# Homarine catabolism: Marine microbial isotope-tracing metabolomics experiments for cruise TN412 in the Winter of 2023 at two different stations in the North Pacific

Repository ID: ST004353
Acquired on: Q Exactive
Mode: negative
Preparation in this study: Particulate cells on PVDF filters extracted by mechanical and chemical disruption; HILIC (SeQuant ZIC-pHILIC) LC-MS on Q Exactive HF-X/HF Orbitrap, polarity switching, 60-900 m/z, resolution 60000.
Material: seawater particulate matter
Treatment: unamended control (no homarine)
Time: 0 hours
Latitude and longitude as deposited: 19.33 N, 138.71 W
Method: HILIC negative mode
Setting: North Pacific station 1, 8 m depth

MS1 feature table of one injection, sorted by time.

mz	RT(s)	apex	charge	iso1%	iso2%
107.035	1229	1.9e5	-	-	-
61.002	1229	1.9e5	-	-	-
61.027	1229	8.2e4	-	-	-
107.024	1229	5.1e4	-	-	-
93.008	1229	4.5e4	-	-	-
133.051	1229	4.3e4	-	-	-
159.067	1229	4.2e4	-	-	-
97.040	1229	4.1e4	-	-	-
137.035	1229	3.2e4	-	-	-
211.277	1230	3.3e4	-	-	-
78.918	1230	3.2e4	-	-	-
300.905	1230	2.9e4	-	-	-
121.040	1232	3.7e4	-	-	-
268.933	1232	3.5e4	-	-	-
93.000	1232	3.2e4	-	-	-
232.962	1232	2.6e4	-	-	-
82.029	1233	6.0e4	-	-	-
171.067	1233	5.8e4	-	-	-
76.981	1233	2.7e4	-	-	-
214.081	1234	1.5e5	-	-	-
146.024	1234	3.9e4	-	-	-
158.934	1234	3.2e4	-	-	-
151.039	1235	3.7e4	-	-	-
224.930	1235	3.3e4	-	-	-
111.936	1236	2.9e4	-	-	-
96.996	1237	3.6e4	-	-	-
107.035	1238	2.3e5	-	-	-
176.941	1238	6.6e4	-	-	-
118.040	1238	5.6e4	-	-	-
152.983	1238	3.9e4	-	-	-
61.004	1239	5.4e4	-	-	-
254.944	1239	4.4e4	-	-	-
292.917	1239	2.9e4	-	-	-
228.070	1240	3.8e4	-	-	-
61.017	1241	8.2e4	-	-	-
300.905	1242	3.1e4	-	-	-
178.975	1243	4.2e4	-	-	-
138.940	1243	2.5e4	-	-	-
132.056	1244	1.5e5	-	-	-
145.051	1244	1.1e5	-	-	-
61.027	1244	6.6e4	-	-	-
107.024	1244	6.2e4	-	-	-
93.008	1244	5.5e4	-	-	-
82.040	1244	4.9e4	-	-	-
125.035	1244	4.3e4	-	-	-
137.035	1244	3.6e4	-	-	-
133.051	1244	3.5e4	-	-	-
111.019	1244	3.3e4	-	-	-
157.086	1245	3.2e4	-	-	-
151.039	1245	2.8e4	-	-	-
214.081	1246	1.3e5	-	-	-
78.918	1246	3.2e4	-	-	-
212.877	1249	3.2e4	-	-	-
90.009	1249	3.2e4	-	-	-
198.966	1251	4.6e4	-	-	-
256.236	1254	4.8e4	-	-	-
337.906	1254	3.4e4	-	-	-
72.008	1255	3.3e4	-	-	-
61.004	1255	4.8e4	-	-	-
136.948	1255	3.7e4	-	-	-
211.277	1255	2.7e4	-	-	-
164.983	1259	3.5e4	-	-	-
200.911	1259	3.1e4	-	-	-
124.066	1259	2.0e4	-	-	-
292.917	1260	3.0e4	-	-	-
111.019	1261	4.4e4	-	-	-
72.008	1261	3.7e4	-	-	-
212.975	1261	3.2e4	-	-	-
61.009	1262	5.5e4	-	-	-
61.010	1262	3.5e4	-	-	-
228.070	1263	4.2e4	-	-	-
121.040	1263	4.1e4	-	-	-
123.055	1263	3.7e4	-	-	-
178.975	1263	3.1e4	-	-	-
61.027	1264	7.4e4	-	-	-
107.043	1264	6.0e4	-	-	-
220.948	1264	3.5e4	-	-	-
100.003	1264	2.4e4	-	-	-
140.965	1265	3.8e4	-	-	-
214.081	1266	1.0e5	-	-	-
97.040	1267	5.4e4	-	-	-
143.070	1267	4.4e4	-	-	-
137.035	1267	4.2e4	-	-	-
99.019	1267	3.9e4	-	-	-
134.035	1268	8.7e4	-	-	-
120.056	1268	8.4e4	-	-	-
131.035	1268	7.9e4	-	-	-
107.024	1268	7.8e4	-	-	-
66.008	1268	6.7e4	-	-	-
110.035	1268	4.4e4	-	-	-
175.062	1268	4.2e4	-	-	-
111.055	1268	3.8e4	-	-	-
96.008	1268	3.0e4	-	-	-
157.051	1270	3.8e4	-	-	-
151.039	1270	3.7e4	-	-	-
157.086	1270	2.8e4	-	-	-
130.040	1271	6.3e4	-	-	-
198.954	1271	3.9e4	-	-	-
283.629	1271	3.8e4	-	-	-
78.918	1271	3.7e4	-	-	-
